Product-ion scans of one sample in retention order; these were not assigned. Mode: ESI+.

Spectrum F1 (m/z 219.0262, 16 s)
strong (>30%): 219.0259
medium (5-30%): 82.9460 86.9902 149.9945 150.0184 150.9944 166.0012 174.0919 177.0610 184.0047 202.1044 203.0384

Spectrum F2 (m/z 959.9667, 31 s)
strong (>30%): 959.9702
medium (5-30%): 211.0619 231.0787 232.0873 493.5060 499.9995 501.4443 556.6449 565.3459 605.1729 646.4088 668.2820 668.4625 692.9866 722.3128 767.7490 777.0075 830.3498 839.7689 859.9920 868.6898 916.3592 919.2440 957.9421 958.0063

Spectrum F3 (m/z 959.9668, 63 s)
strong (>30%): 959.9662
medium (5-30%): 277.0871 277.1197 479.8277 580.9296 606.0089 636.1028 657.0615 663.3284 701.5654 709.9435 714.9293 738.0023 760.0080 838.3964 876.4420 957.9596 957.9921

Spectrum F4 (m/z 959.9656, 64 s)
strong (>30%): 959.9680
medium (5-30%): 115.0350 426.9870 474.3919 478.8826 489.4205 538.3951 558.1483 574.4605 579.4258 641.0934 690.9950 692.3234 709.5693 729.7311 782.4381 801.8126 825.9752 835.6119 948.2369 957.9384 958.0010
weak (<5%): 249.7197 291.0575 507.1316 706.1168 901.5319

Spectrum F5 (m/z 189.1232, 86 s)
strong (>30%): 132.1006 143.1174 189.1207
medium (5-30%): 75.0572 86.0938 97.9867 99.0470 133.1022 142.0236 143.9980 144.1204 163.9719 171.1149
weak (<5%): 136.9527 160.9774 172.0097 172.9794 181.0096

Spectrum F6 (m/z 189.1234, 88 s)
strong (>30%): 86.0949 132.1015 143.1176 189.1247
medium (5-30%): 84.9595 119.9740 125.9836 133.1056 144.9758 149.1358 157.0206 165.1214 171.1084 175.1124
weak (<5%): 120.9773 144.1188 148.9389 171.0448 183.0375

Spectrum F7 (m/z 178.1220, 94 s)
strong (>30%): 178.1206
medium (5-30%): 118.9438 119.0481 128.9371 131.0033 147.1111 149.0123 149.9567 152.9683 167.0226 168.0300

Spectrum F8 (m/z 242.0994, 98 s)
strong (>30%): 127.0505 242.1016
medium (5-30%): 84.0423 84.0804 86.0949 98.9804 117.0523 128.0701 135.0005 136.0718 143.0882 145.0625 157.0645 158.0128 158.9880 172.0660 173.9896 177.1660 193.0704 195.9680 197.1277 200.9776 205.0948 207.1115 220.0231 226.0492 226.1219 233.1252

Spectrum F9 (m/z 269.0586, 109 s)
strong (>30%): 225.0693
medium (5-30%): 86.9916 88.9885 110.0685 111.9791 118.0668 120.0766 122.0251 123.0249 130.0433 148.0406 156.1007 226.0706 233.1527 259.0782 263.1701 267.1355 269.0555
weak (<5%): 86.0967 114.1017 157.0973 166.0832 167.0836 196.9937 208.0394 223.2119 225.0197 231.1069

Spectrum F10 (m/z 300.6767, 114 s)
strong (>30%): 86.0976 87.0973 250.1593 300.6773
medium (5-30%): 102.1107 121.1013 130.0475 134.0840 143.1191 164.1157 171.1094 172.1175 187.1033 201.8623 207.1202 215.1145 227.1853 229.1551 234.1554 244.0325 252.1543 271.1723 274.1445 277.1580 279.1666 283.1736 292.1675 299.0840

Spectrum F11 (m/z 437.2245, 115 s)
strong (>30%): 187.1072 437.2263
medium (5-30%): 120.0618 158.0938 169.1358 173.0970 175.1207 181.0621 195.0795 210.1270 212.1080 213.1243 234.1102 239.0672 273.1135 327.1709 347.1768 349.1642 364.6772 376.0880 380.2105 380.7111 412.7063 417.1660 420.2054 429.2190 429.7122 432.1976

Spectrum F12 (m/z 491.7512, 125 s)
strong (>30%): 86.0955 386.2069 489.2478 491.7518
medium (5-30%): 87.0987 99.0767 120.0663 137.0717 145.0589 181.0959 187.0918 199.1171 225.0973 230.1128 240.1358 242.1487 245.1299 255.1480 258.1420 307.1487 375.1917 387.2041 419.2193 439.2434 452.2316 463.2511 473.1208 489.8847

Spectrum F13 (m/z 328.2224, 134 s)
strong (>30%): 86.0981 116.0692 229.1563 328.2257
medium (5-30%): 84.0789 93.0693 95.0886 110.0751 117.0753 120.0636 143.1174 155.1239 183.1132 187.1162 198.1057 211.1438 215.1437 247.1455 253.1025 296.1040 299.1479 311.2897 320.1573 321.1883 322.1448 325.1728 326.1693 326.1979

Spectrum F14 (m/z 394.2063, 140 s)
strong (>30%): 110.0733 120.0813 166.0619 392.1853 394.2105
medium (5-30%): 86.0948 199.1958 204.0930 213.0871 213.1602 216.0900 226.1297 227.0950 234.1151 237.1234 246.1145 249.1355 251.1509 253.1283 273.1242 279.1514 287.1628 314.1753 322.0642 354.1891 376.2025 383.1538 386.7157

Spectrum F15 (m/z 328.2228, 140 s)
strong (>30%): 86.0947 197.1359 213.1588 215.1416 328.2200
medium (5-30%): 102.0535 119.0453 120.0806 135.1179 136.0738 156.0344 161.0786 166.0750 167.0229 171.1136 181.0948 185.1569 198.1102 205.1051 216.1514 217.1348 229.1542 231.1697 252.1241 296.1305 302.0115 318.6623 321.1536

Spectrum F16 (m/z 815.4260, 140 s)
strong (>30%): 286.1342 815.4281
medium (5-30%): 80.9459 187.0728 257.1287 258.1045 267.0679 275.1433 279.0927 284.1936 300.1464 322.0610 346.1510 357.1768 381.1951 391.1674 424.2614 442.2724 539.6566 540.2961 541.2974 549.6827 570.9809 596.3035 601.2374 655.3399 735.2102 813.4175

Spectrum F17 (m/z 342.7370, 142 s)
strong (>30%): 86.0952 227.1782 342.7326
medium (5-30%): 95.0646 99.0435 102.0869 116.0679 129.0627 147.0711 150.0647 163.0728 181.0961 187.1093 189.0204 199.1827 200.1823 215.1172 226.1541 243.1340 244.1695 254.1809 256.0886 268.1855 297.0578 309.2127 311.6847 320.8740 330.0834

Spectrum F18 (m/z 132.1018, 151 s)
strong (>30%): 86.0977 132.1015

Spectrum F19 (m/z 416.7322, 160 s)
strong (>30%): 416.7296
medium (5-30%): 86.0982 147.1134 159.0787 159.0930 161.0935 170.0625 187.1094 189.0871 201.1228 214.1188 217.1505 227.1713 286.1483 288.1176 333.1887 343.1773 351.1606 373.2089 388.1573 401.2332 407.2353 407.7293 414.1668
weak (<5%): 203.1052 285.1471 340.1780 370.6706

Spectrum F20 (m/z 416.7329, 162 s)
strong (>30%): 416.7317
medium (5-30%): 84.0487 84.0803 116.0689 129.0997 155.0869 159.0815 159.0954 168.0744 171.0811 171.1111 186.1251 197.1269 199.0972 201.0845 201.1232 217.1099 228.0952 228.1780 244.1387 288.1137 302.1637 319.1326 333.1833 366.2010 399.2315 400.7231 415.1888

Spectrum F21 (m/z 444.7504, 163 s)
strong (>30%): 204.1329 373.7159 444.7509
medium (5-30%): 86.0952 115.0872 116.0748 143.0770 143.1165 159.0922 159.1130 160.0949 171.1138 186.1223 188.8338 242.1501 258.1524 265.1323 311.1693 329.1798 347.0562 371.9599 374.2161 390.2061 421.9019 429.2240 435.7450 442.3053 443.2163

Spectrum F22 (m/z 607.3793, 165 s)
strong (>30%): 213.1228 296.1972 607.3749
medium (5-30%): 120.0830 136.0761 167.1196 169.1333 181.0952 195.1169 197.1295 198.1285 214.1257 289.0661 297.1096 326.1694 341.3003 375.0236 395.2666 396.2654 430.1436 443.7892 447.6555 462.7634 491.1201 501.2467 520.1655 581.7877 604.2983

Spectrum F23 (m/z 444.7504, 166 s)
strong (>30%): 143.0779 242.1476 373.7104 444.7522
medium (5-30%): 86.0941 110.0294 115.0879 116.0672 117.0581 117.0702 159.0900 197.1207 204.1393 215.1448 229.1542 230.1157 233.1469 301.1711 317.0974 327.2499 328.1917 329.1806 369.2124 371.6822 374.2161 390.2154 442.3125 443.2305

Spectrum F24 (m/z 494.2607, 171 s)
strong (>30%): 120.0784 153.0661 198.0855 494.2644
medium (5-30%): 86.0939 141.0649 173.0805 177.1002 205.0979 208.0653 216.0950 227.1042 233.1651 235.1403 263.1457 279.1608 292.1307 295.1566 326.1338 335.1659 336.1669 344.1708 361.1526 363.1647 364.1753 472.9665 476.2618 491.2565

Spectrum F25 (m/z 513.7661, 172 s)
strong (>30%): 86.0942 120.0797 129.0991 267.1467 295.1510 513.7688
medium (5-30%): 121.0805 208.0528 213.1195 215.1474 217.1303 234.0947 278.0469 282.7442 288.1299 331.1542 360.1543 366.0106 395.1020 399.2570 405.2152 408.2122 423.2643 445.8506 453.2291 487.2413 511.2610 511.3325

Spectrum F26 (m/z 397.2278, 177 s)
strong (>30%): 86.0951 90.0557 129.1014 173.1286 201.1250 229.1521 391.1966 397.2265
medium (5-30%): 84.0431 84.0790 116.0733 120.0818 143.1201 171.1173 174.1303 226.1150 244.1326 256.0332 276.1699 279.0230 296.1631 304.1623 316.1534 338.7025 339.2034 353.7104 373.1787 395.1982

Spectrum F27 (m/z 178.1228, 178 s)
strong (>30%): 178.1233
medium (5-30%): 119.0507 123.0771 131.0037 136.9314 136.9995 137.0389 150.0160 162.0696 167.0209

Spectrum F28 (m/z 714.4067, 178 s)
strong (>30%): 714.3971
medium (5-30%): 86.0934 156.1199 213.1212 215.1389 216.1461 241.0648 254.1490 294.1674 323.1361 325.0572 330.1629 374.1911 383.2198 447.0848 465.4168 476.9123 500.2648 513.3610 549.2327 594.8548 621.2596 666.0647 675.1017 687.4865 702.3187 705.5189 712.8463

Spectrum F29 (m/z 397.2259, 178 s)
strong (>30%): 90.0534 129.1004 173.1283 201.1232 229.1537 338.7015 397.2207
medium (5-30%): 84.9471 86.0944 116.0691 174.1262 196.1408 214.1146 217.1314 218.1425 223.0748 226.1248 227.1735 230.1593 245.1258 248.1242 265.0564 282.1640 295.6939 307.1288 353.2053 373.1874 395.2362

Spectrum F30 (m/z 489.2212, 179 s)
strong (>30%): 117.0704 120.0839 136.0745 137.0784 162.1038 212.1251 221.0720 235.1158 237.1223 263.1412 265.1248 267.1368 373.2027 407.0815 449.5110 486.7977
medium (5-30%): 143.1108 238.1243 279.1362 293.1891 310.1996 344.1908 353.1616 359.2122 382.1849 450.2114 478.6858 481.9242

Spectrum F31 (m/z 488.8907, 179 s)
strong (>30%): 110.0677 212.1203 237.1241 265.1222 488.8969
medium (5-30%): 136.0780 150.0645 166.0630 201.1009 207.0894 207.1251 217.1062 227.1206 236.1159 261.1341 263.1452 282.1180 322.1442 390.6779 407.1839 437.6606 439.2446 472.7705 478.7208 482.8866 483.2121 483.5626 487.2892

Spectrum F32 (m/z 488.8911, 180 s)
strong (>30%): 237.1230 488.8915
medium (5-30%): 86.0950 101.0723 110.0714 136.0763 192.1045 200.1050 201.0884 201.1216 238.1290 257.1408 263.1421 265.0748 265.1198 283.1454 341.2418 362.1831 368.1472 371.1660 407.1253 412.1903 479.1630 479.2175 482.5751 486.2533 486.7789 487.2950

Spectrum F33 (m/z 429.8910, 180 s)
strong (>30%): 110.0704 120.0817
medium (5-30%): 122.0680 129.1012 131.0779 149.0783 151.0643 179.1152 184.1219 201.1307 204.1369 229.1160 237.1502 239.1131 243.1354 251.1587 253.1069 294.1537 302.0645 308.1794 352.7189 369.1605 375.1942 394.7028 395.2227 408.7166 422.3858 426.9248

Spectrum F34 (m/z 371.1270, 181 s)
strong (>30%): 166.0859 291.1720
medium (5-30%): 82.9668 86.0967 102.0534 106.0542 129.0531 132.1010 136.0734 148.0748 149.0831 167.0917 187.1467 200.0392 215.1353 220.0913 234.0824 255.1341 273.0551 273.1554 292.1708 292.9025 304.0963 305.6700 338.2067 344.6880 344.7991 369.3494

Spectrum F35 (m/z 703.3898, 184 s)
strong (>30%): 703.3881
medium (5-30%): 129.1015 139.0943 152.0849 157.1337 167.0801 180.1011 194.1138 200.1401 213.1216 245.0799 337.1617 347.2099 398.2038 464.8278 552.7906 557.2484 561.2741 571.3060 592.2502 595.3821 622.3154 645.3403 667.6649 686.3731 699.6901 700.8616 701.7892

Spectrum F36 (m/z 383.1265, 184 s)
strong (>30%): 180.1020 301.1548
medium (5-30%): 101.0015 110.0708 119.0611 153.0497 168.1591 181.1064 213.1233 257.1242 258.9893 281.0874 290.1431 302.1569 304.1866 339.2076 363.2168 366.1667 372.1593 381.3968
weak (<5%): 116.9308 276.1725 280.7989 302.1222 343.9079 346.2314 359.2324 370.1557

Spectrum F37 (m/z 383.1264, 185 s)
strong (>30%): 180.1036 301.1527
medium (5-30%): 84.0432 116.0734 120.0790 132.1019 141.0992 142.0896 163.1028 173.0654 175.1220 185.1666 191.0741 193.1148 196.1364 208.0842 209.0480 209.0921 211.1363 213.1282 223.1569 295.1997 302.1547 372.0858 372.2043 373.1951 375.2165 381.2473

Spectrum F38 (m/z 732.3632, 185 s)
strong (>30%): 86.0946 129.0996 136.0759 249.1577 732.3564
medium (5-30%): 120.0824 180.0962 209.1023 215.1321 234.1117 264.1243 277.1552 280.0312 291.1661 359.1655 375.1277 375.1639 477.1537 489.2506 525.7813 527.6951 531.3290 557.1627 627.1850 628.2863 656.4312 728.9981 729.3939

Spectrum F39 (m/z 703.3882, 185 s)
strong (>30%): 703.3873
medium (5-30%): 156.0676 158.0916 205.0981 213.1084 217.7927 226.1226 247.1089 310.1457 330.2012 376.0050 386.6647 387.2112 457.1901 471.2606 483.9157 542.9574 555.2127 564.3228 568.2726 571.2712 575.2819 610.7634 660.3846 700.8060 700.9075 701.3125 701.4874

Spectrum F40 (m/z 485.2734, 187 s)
strong (>30%): 372.1901
medium (5-30%): 86.0959 120.0818 199.1754 227.1051 227.1785 372.6906 373.2136 409.8833 485.2747
weak (<5%): 116.0705 129.1053 170.0604 199.1089 211.1307 230.1230 256.1390 261.0927 379.1626 382.1094 391.2092 410.2143 426.7628 429.2365 435.2076 459.6893 460.2146 482.2262

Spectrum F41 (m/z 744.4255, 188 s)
strong (>30%): 744.4238
medium (5-30%): 85.0410 120.0858 158.0894 192.0451 207.1202 214.1597 233.1207 235.0164 238.0853 240.1310 271.1526 295.0663 296.0950 300.1614 368.1941 388.1697 392.1978 410.2154 459.1766 463.2094 468.6836 495.7896 514.2570 556.2473 627.3573 638.5536 736.7591

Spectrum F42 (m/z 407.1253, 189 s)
strong (>30%): 202.0826 325.1522
medium (5-30%): 116.0698 120.0825 129.1009 133.0606 146.0593 156.0737 173.1018 189.1624 195.1529 203.0874 229.9974 236.1118 241.0331 251.1174 283.1374 291.9861 326.1416 339.2225 341.2453 357.2234 358.2355 359.2007 362.2409 382.0977 390.9470 405.1905

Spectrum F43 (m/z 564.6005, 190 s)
strong (>30%): 118.0875 120.0815 237.1256 265.1200 525.9014 526.2535 562.3239 564.5992
medium (5-30%): 84.0452 86.0961 101.0672 129.1000 136.0745 166.0628 193.1003 201.1157 202.0776 217.1026 223.0424 229.1120 238.1213 353.1134 386.1084 516.5897 525.5797 558.9191 559.6075 561.2799

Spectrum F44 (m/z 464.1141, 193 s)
strong (>30%): 254.0717 377.1394 441.0973
medium (5-30%): 101.0721 110.0440 165.0205 187.1114 236.0581 237.0643 316.1831 320.0025 328.1003 334.8583 336.0312 340.1078 341.1135 349.1098 359.1301 372.2410 378.1393 379.1416 399.1614 406.1857 423.0814 427.1338 439.2348 442.0918 443.1252

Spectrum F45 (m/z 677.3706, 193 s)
strong (>30%): 585.3058 585.8177 677.3713
medium (5-30%): 86.0999 125.0683 130.0459 157.1276 159.0875 169.0780 175.1194 200.0986 204.0938 256.1434 284.1355 297.1528 358.1308 359.0799 371.1654 384.1788 435.2531 480.2873 505.3049 546.8312 586.3428 600.9678 612.0230 668.8538 675.3612

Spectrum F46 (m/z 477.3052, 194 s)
strong (>30%): 86.0981 199.1809 227.1773 284.1230 364.2206 477.3096
medium (5-30%): 116.0674 129.1024 147.1192 155.0808 186.0659 213.1224 213.1615 215.1379 229.1540 237.0970 253.1931 271.1849 285.1302 313.2211 340.2600 343.1930 361.1556 384.8208 398.2098 433.1770 475.2092 475.2416

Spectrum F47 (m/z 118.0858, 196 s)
strong (>30%): 118.0864
medium (5-30%): 101.0628

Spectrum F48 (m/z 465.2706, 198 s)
strong (>30%): 166.0886 173.1292 201.1216 279.1726 282.1803 300.1919 441.1013 465.2666
medium (5-30%): 86.0945 130.0678 146.1215 163.0716 165.0840 217.1321 221.0455 225.1370 233.1563 236.1108 237.1198 244.0673 254.0786 254.1606 260.1465 322.1686 323.1361 337.1055 380.4305 456.1411

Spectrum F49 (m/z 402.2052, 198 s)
strong (>30%): 140.0694
medium (5-30%): 116.0719 127.0857 128.0963 147.1131 159.0959 186.0411 195.1126 225.0575 244.0910 251.0107 259.1414 287.1295 288.1456 306.2132 316.0857 321.2113 326.0821 329.0828 339.2175 356.1591 376.6611 379.2545 381.1429 393.1317 397.2097 399.6821 400.1287

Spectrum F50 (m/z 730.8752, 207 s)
strong (>30%): 120.0804 225.1706 318.1612 385.2198 698.3416 730.8644
medium (5-30%): 183.1462 187.0732 191.0753 256.1405 259.1548 268.1324 269.1721 271.3220 313.2332 340.6731 416.1849 417.2378 440.2271 449.2165 472.2187 500.2136 529.4985 577.8068 629.8085 630.3227 658.3135 665.8166

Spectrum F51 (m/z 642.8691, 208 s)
strong (>30%): 642.8686
medium (5-30%): 212.1052 255.1440 295.1382
weak (<5%): 136.0770 183.1502 185.0992 187.1444 195.0798 211.1440 234.0856 251.1077 254.1124 269.8331 278.1114 279.0981 294.1781 296.1237 312.1939 313.1492 364.1900 410.2342 426.2342 585.8672 589.2917 633.8530 634.3582 641.3586

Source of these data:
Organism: Mus musculus
Acquired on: maXis
Preparation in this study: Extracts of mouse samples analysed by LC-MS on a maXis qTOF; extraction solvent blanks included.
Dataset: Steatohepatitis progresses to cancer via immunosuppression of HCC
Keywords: HCC, NAFLD, NASH
